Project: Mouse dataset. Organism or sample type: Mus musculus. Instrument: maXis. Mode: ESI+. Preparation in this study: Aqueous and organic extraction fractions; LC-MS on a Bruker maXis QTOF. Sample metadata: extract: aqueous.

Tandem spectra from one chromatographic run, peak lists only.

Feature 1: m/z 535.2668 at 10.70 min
135.1135[7]
184.0667[7]
229.0752[6]
397.3690[9]
433.2022[7]
435.2629[8]
437.2626[6]
447.2102[7]
478.3254[7]
507.2724[9]
508.2717[9]
509.2883[7]
533.2468[6]
535.2684[100]

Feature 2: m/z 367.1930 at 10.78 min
97.9674[16]
98.9741[11]
133.0310[10]
145.0979[9]
157.1037[10]
159.1129[12]
173.0246[11]
199.0736[10]
201.1736[7]
227.0649[8]
294.2247[7]
311.2960[11]
351.2144[9]
367.1931[100]

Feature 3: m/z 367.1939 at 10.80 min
97.9651[6]
105.0710[6]
131.0835[9]
133.0322[8]
157.0153[6]
179.0366[9]
184.0753[6]
191.0337[11]
209.0506[7]
232.0753[7]
237.0839[6]
264.2697[10]
271.0989[6]
367.1936[100]

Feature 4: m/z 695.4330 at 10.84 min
184.0720[13]
299.2562[17]
313.2090[9]
321.2118[13]
339.2173[15]
339.2884[25]
340.2915[8]
351.2107[14]
367.1922[100]
368.1942[33]
369.2164[9]
379.2838[19]
385.1992[14]
506.3610[15]

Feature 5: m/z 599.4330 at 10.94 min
104.1081[13]
146.9809[17]
318.7016[6]
319.1938[68]
320.1973[16]
321.2251[4]
337.2043[100]
338.2079[26]
339.2104[4]
355.2152[8]
397.3660[15]
541.3583[5]
543.3401[94]
544.3460[16]

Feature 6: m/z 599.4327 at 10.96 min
104.1080[11]
146.9825[9]
184.0708[5]
309.6913[6]
319.1936[73]
320.1969[20]
321.2008[6]
337.2047[100]
338.2063[24]
339.2062[4]
355.2155[10]
397.3667[9]
543.3407[63]
544.3403[11]

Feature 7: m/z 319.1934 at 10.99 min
82.9437[12]
109.1013[13]
114.9655[12]
119.0892[12]
131.1736[13]
161.1308[13]
172.0397[12]
202.1151[12]
223.1580[12]
225.1185[12]
247.1413[12]
248.9404[13]
295.2260[12]
319.1933[100]

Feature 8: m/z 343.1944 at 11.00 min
109.0993[21]
110.9742[15]
161.1313[14]
195.0679[14]
199.0639[15]
269.1477[19]
303.2127[20]
311.1874[21]
319.1934[83]
320.1966[27]
321.2232[15]
337.2039[100]
338.1992[32]
343.1924[42]

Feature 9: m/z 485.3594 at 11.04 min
97.0986[5]
109.0972[5]
119.0210[5]
127.1431[5]
145.1006[5]
146.0785[5]
180.9879[6]
191.0164[5]
314.2723[8]
337.2061[11]
369.2066[6]
482.4171[6]
483.3941[10]
485.3571[100]

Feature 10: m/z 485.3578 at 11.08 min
132.9828[8]
162.0232[8]
165.0340[8]
184.0739[12]
199.8495[8]
286.1090[8]
314.2629[9]
315.2915[8]
343.2250[10]
404.1938[8]
482.4228[14]
483.3790[8]
483.4217[11]
485.3585[100]

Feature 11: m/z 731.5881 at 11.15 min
163.1482[4]
184.0729[100]
185.0746[10]
308.2921[4]
313.2715[8]
339.2874[29]
340.2904[11]
392.2906[6]

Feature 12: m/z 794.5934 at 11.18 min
146.9818[22]
184.0723[100]
185.0754[16]
589.5486[7]
590.5551[8]
605.5474[8]
606.5528[15]
611.4903[6]
611.5404[11]
613.4448[6]
735.5206[17]
736.5309[11]
792.5883[8]
794.5995[27]
